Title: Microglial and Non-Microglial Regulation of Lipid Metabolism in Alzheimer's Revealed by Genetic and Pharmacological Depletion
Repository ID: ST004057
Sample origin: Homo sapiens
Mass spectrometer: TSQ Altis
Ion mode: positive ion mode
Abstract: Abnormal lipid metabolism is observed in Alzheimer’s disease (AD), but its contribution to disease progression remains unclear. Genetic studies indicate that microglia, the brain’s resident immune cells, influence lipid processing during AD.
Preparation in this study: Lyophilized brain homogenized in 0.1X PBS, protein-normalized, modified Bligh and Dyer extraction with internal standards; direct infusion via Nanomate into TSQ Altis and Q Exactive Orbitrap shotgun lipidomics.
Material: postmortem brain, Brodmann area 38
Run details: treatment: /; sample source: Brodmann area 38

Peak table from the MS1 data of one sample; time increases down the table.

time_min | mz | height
5.88 | 934.8 | 2.9e5
5.89 | 778.6 | 6.2e5
5.89 | 671.7 | 3.8e5
5.89 | 908.6 | 3.3e5
5.89 | 715.8 | 3.2e5
5.91 | 639.2 | 4.7e5
5.91 | 894.6 | 4.4e5
5.91 | 617.5 | 4.1e5
5.91 | 927.8 | 4.0e5
5.91 | 700.6 | 3.9e5
5.91 | 659.7 | 3.6e5
5.91 | 899.3 | 3.4e5
5.91 | 619.4 | 3.1e5
5.91 | 883.7 | 3.0e5
5.92 | 779.9 | 4.2e5
5.92 | 882.3 | 4.1e5
5.92 | 721.5 | 3.4e5
5.92 | 856.6 | 3.3e5
5.93 | 698.5 | 6.5e5
5.93 | 709.2 | 3.8e5
5.93 | 731.3 | 3.8e5
5.93 | 686.7 | 3.1e5
5.93 | 688.5 | 3.0e5
5.95 | 732.8 | 3.8e5
5.95 | 691.1 | 3.7e5
5.95 | 920.5 | 2.9e5
5.95 | 614.0 | 2.8e5
5.95 | 622.1 | 2.8e5
5.96 | 752.3 | 6.6e5
5.96 | 866.5 | 5.1e5
5.96 | 645.0 | 4.8e5
5.96 | 669.0 | 3.8e5
5.96 | 872.4 | 3.1e5
5.96 | 687.6 | 2.9e5
5.96 | 685.4 | 2.8e5
5.97 | 751.3 | 3.7e5
5.97 | 846.3 | 3.5e5
5.97 | 747.9 | 3.5e5
5.97 | 853.8 | 3.3e5
5.97 | 890.7 | 2.9e5
